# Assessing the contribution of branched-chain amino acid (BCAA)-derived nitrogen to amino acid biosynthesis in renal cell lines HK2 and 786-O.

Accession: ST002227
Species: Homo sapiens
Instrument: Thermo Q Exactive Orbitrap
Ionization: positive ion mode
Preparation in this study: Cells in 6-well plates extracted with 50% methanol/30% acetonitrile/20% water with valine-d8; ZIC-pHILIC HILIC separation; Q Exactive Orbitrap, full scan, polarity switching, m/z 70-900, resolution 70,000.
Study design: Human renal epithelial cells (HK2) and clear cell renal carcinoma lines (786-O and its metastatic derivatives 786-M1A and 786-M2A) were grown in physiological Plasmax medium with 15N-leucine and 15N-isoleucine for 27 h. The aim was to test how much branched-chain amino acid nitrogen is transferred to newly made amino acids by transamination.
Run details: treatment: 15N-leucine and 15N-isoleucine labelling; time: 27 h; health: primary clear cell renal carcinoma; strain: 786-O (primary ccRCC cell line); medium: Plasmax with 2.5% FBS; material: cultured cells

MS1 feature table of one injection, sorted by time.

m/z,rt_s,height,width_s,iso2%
309.325,172,6.3e5,25,-
146.165,172,6.1e5,57,-
191.048,172,5.1e5,17,-
246.113,172,3.8e5,16,-
264.081,172,3.6e5,18,-
323.094,172,3.1e5,17,-
158.173,172,8.2e4,5,-
184.096,173,1.0e6,17,-
258.073,173,6.5e5,17,-
461.209,173,6.4e5,10,-
221.115,173,5.9e5,16,-
453.186,173,4.2e5,17,-
90.055,173,3.2e5,12,-
346.072,173,2.7e5,17,-
304.073,173,2.2e5,18,-
236.072,173,1.4e5,44,-
370.044,173,1.3e5,16,-
254.993,173,1.2e5,13,-
233.151,175,2.9e5,12,-
173.080,175,2.1e5,17,-
104.107,175,1.8e5,9,-
132.065,175,1.6e5,22,-
86.096,175,1.6e5,8,-
160.096,175,1.3e5,44,-
243.096,175,1.2e5,18,-
98.022,175,1.2e5,9,-
435.175,175,1.1e5,12,-
273.300,175,9.4e4,13,-
302.283,175,8.9e4,7,-
305.123,176,6.8e5,17,-
98.984,176,6.6e5,5,-
99.055,176,2.5e5,279,-
174.991,176,1.8e5,207,-
512.414,176,1.8e5,192,-
85.027,176,1.8e5,9,-
220.096,176,1.4e5,13,-
80.049,176,1.2e5,34,-
325.093,176,1.2e5,13,-
231.123,176,1.1e5,21,-
220.099,178,2.5e5,13,-
